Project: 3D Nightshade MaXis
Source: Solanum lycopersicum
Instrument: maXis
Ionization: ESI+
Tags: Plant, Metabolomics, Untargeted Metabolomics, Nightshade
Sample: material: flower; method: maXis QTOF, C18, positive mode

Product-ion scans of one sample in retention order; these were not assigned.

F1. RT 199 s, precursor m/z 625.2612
289.9441,4
393.9700,6
413.9730,3
423.0771,5
441.0907,6
455.9873,7
475.9988,7
477.9882,8
540.0060,15
541.0057,4
558.0135,8
604.4176,4
622.0284,100
623.0319,38

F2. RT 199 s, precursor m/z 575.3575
107.0872,25
147.1190,68
161.1343,47
213.1615,28
215.1796,63
253.1988,27
255.2077,94
273.2178,41
431.2428,57
433.2663,31
435.2721,26
547.3624,52
560.3895,64
575.3650,100

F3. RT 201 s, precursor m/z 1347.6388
145.0484,8
163.0607,15
273.2200,17
295.1000,10
381.3152,7
399.3230,9
401.3392,11
413.3019,5
415.3188,100
416.3227,37
417.3321,20
577.3708,13
578.3749,8
579.3877,5

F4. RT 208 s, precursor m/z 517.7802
97.0302,4
115.0405,6
127.0400,5
133.0507,4
145.0503,19
161.1328,3
163.0605,11
241.0700,3
255.2106,9
273.2209,3
295.1023,4
416.3528,100
417.3554,26
418.3576,4

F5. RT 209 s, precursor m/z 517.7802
97.0307,6
115.0405,6
127.0399,8
133.0504,5
145.0503,18
161.1329,4
163.0602,13
255.2098,10
256.2132,3
273.2209,4
295.1012,3
416.3524,100
417.3553,29
418.3574,4

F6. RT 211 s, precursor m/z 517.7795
97.0301,4
115.0403,6
127.0397,7
133.0499,6
145.0502,19
161.1326,3
163.0600,14
255.2103,11
295.1001,4
398.3424,3
414.3337,3
416.3519,100
417.3546,30
418.3564,4

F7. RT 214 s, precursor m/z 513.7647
97.0315,9
115.0416,8
133.0516,8
145.0497,16
161.1332,12
163.0618,18
255.2102,19
414.3364,13
416.3510,100
417.3559,14
435.2707,7
442.1970,8
442.7020,9
513.7642,74

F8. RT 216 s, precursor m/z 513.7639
115.0406,14
127.0402,9
145.0483,25
163.0606,7
255.2097,7
398.3396,6
414.3355,8
416.3510,93
417.3559,15
442.1977,17
442.7032,10
505.2552,13
505.7589,10
513.7641,100

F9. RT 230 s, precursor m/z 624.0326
393.9698,3
413.9748,3
415.9700,3
455.9841,3
475.9925,4
477.9873,5
540.0059,13
541.0078,2
558.0133,5
622.0284,100
624.0339,3

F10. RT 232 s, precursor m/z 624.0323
331.9517,2
393.9686,2
413.9739,2
455.9848,3
475.9913,4
477.9862,6
540.0045,14
541.0037,3
558.0161,5
622.0288,100
624.0290,2

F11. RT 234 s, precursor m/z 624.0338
290.9269,2
331.9524,3
393.9690,4
413.9760,3
415.9702,3
455.9857,4
475.9933,6
477.9883,7
540.0054,17
541.0058,4
558.0148,6
622.0286,100
624.0312,3

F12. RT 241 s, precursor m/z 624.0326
331.9531,2
351.9583,2
393.9704,5
413.9766,3
455.9852,4
475.9913,4
477.9876,6
540.0047,15
541.0090,2
558.0138,7
622.0293,100

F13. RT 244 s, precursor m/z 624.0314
393.9688,4
413.9736,2
455.9852,4
475.9932,3
477.9878,6
540.0040,16
541.0066,3
558.0150,5
622.0287,100
624.0348,3

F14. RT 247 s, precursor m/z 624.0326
331.9521,3
393.9706,5
415.9714,3
455.9864,3
475.9930,4
477.9870,5
540.0046,17
541.0054,2
558.0150,5
622.0283,100
624.0311,3

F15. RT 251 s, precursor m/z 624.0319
331.9523,3
393.9677,2
413.9728,2
455.9854,2
475.9908,5
477.9881,8
540.0054,14
541.0065,3
558.0150,6
622.0289,100
624.0347,4

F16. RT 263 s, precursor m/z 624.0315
331.9547,4
351.9576,2
393.9680,5
413.9757,4
415.9718,3
455.9864,3
475.9884,3
477.9891,7
540.0050,20
558.0176,7
622.0289,100
624.0350,3

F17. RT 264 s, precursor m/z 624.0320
331.9529,2
393.9691,4
413.9757,3
455.9854,4
475.9933,4
477.9879,6
540.0052,12
541.0065,3
558.0153,6
622.0293,100
624.0338,2

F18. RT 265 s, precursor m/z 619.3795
287.9434,9
331.9516,17
351.9555,12
352.9423,10
393.9707,26
413.9733,19
415.9714,14
455.9836,25
457.9795,10
475.9936,36
477.9897,41
540.0046,100
541.0071,11
558.0147,42

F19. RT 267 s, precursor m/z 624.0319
331.9522,2
393.9714,4
413.9734,3
455.9863,3
475.9911,5
477.9897,8
540.0043,15
558.0153,7
622.0291,100

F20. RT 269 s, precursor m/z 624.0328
393.9699,4
413.9768,3
415.9706,2
455.9853,2
475.9930,3
477.9877,5
540.0040,13
558.0159,5
622.0287,100
624.0322,3

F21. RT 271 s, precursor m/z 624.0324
331.9525,2
351.9579,3
393.9695,5
413.9759,3
455.9844,2
475.9918,4
477.9882,5
540.0061,14
541.0040,3
558.0162,6
622.0289,100
624.0322,3

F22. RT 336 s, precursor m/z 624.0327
289.9426,2
393.9691,5
413.9728,2
415.9703,3
455.9854,4
475.9923,2
477.9874,6
540.0043,16
558.0161,5
622.0290,100
624.0334,3

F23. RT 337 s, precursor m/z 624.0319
311.9452,3
331.9531,3
351.9581,2
393.9687,4
413.9763,3
415.9713,2
455.9852,4
475.9919,4
477.9892,7
540.0051,18
541.0098,2
558.0142,8
622.0282,100
624.0348,3

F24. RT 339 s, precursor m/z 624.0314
269.9368,2
331.9509,2
351.9612,2
393.9693,4
413.9756,3
415.9702,2
455.9856,3
475.9914,5
477.9890,8
540.0043,18
558.0143,7
622.0287,100
624.0330,4

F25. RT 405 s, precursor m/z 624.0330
331.9547,2
351.9645,3
393.9711,6
395.9715,2
413.9743,3
415.9706,3
455.9872,4
475.9937,5
477.9869,8
540.0061,15
541.0072,4
558.0120,5
622.0296,100
624.0342,4

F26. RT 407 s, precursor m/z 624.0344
393.9705,4
413.9775,3
415.9742,3
455.9884,3
475.9964,3
477.9865,5
540.0059,14
541.0046,3
558.0139,5
622.0286,100
624.0352,2

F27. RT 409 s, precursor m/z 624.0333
125.9928,2
331.9507,3
351.9584,2
393.9690,5
413.9761,4
415.9717,2
455.9849,3
475.9925,5
477.9868,4
540.0046,13
541.0083,2
558.0151,6
622.0295,100
624.0358,4

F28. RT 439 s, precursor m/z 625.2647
393.9643,6
466.2367,6
477.9863,9
503.2382,8
522.2552,6
538.2565,16
539.2599,6
540.0045,22
547.2350,6
565.2427,10
566.2479,13
622.0285,100
623.0311,33
625.2642,24

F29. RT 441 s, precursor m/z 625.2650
331.9499,4
393.9688,5
415.9673,5
455.9871,4
477.9895,6
538.2534,4
540.0038,11
541.0041,11
558.0155,6
559.0107,4
565.2436,6
622.0287,100
623.0301,38
625.2602,9

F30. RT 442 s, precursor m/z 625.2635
269.9352,4
331.9499,6
353.9474,4
393.9704,6
415.9724,5
455.9888,4
475.9938,5
477.9864,9
540.0029,19
541.0088,7
558.0157,8
622.0290,100
623.0295,48
625.2684,4

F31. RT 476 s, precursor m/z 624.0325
331.9526,3
393.9707,4
415.9704,3
455.9884,3
475.9941,3
477.9878,5
535.2665,2
540.0057,18
545.2530,5
558.0157,5
573.2479,3
605.2756,4
622.0286,100
624.0295,2

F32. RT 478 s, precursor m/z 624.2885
393.9667,5
475.9900,6
477.9854,5
540.0041,15
541.0095,5
545.2537,21
546.2570,13
558.0128,7
564.2679,4
573.2475,8
605.2742,10
606.2739,5
622.0284,100
624.2897,16

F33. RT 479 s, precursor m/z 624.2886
475.9969,5
477.9871,6
535.2690,6
540.0060,17
545.2532,33
546.2552,13
558.0156,6
564.2704,7
573.2477,14
591.2588,6
605.2745,26
606.2766,10
622.0291,100
624.2877,18
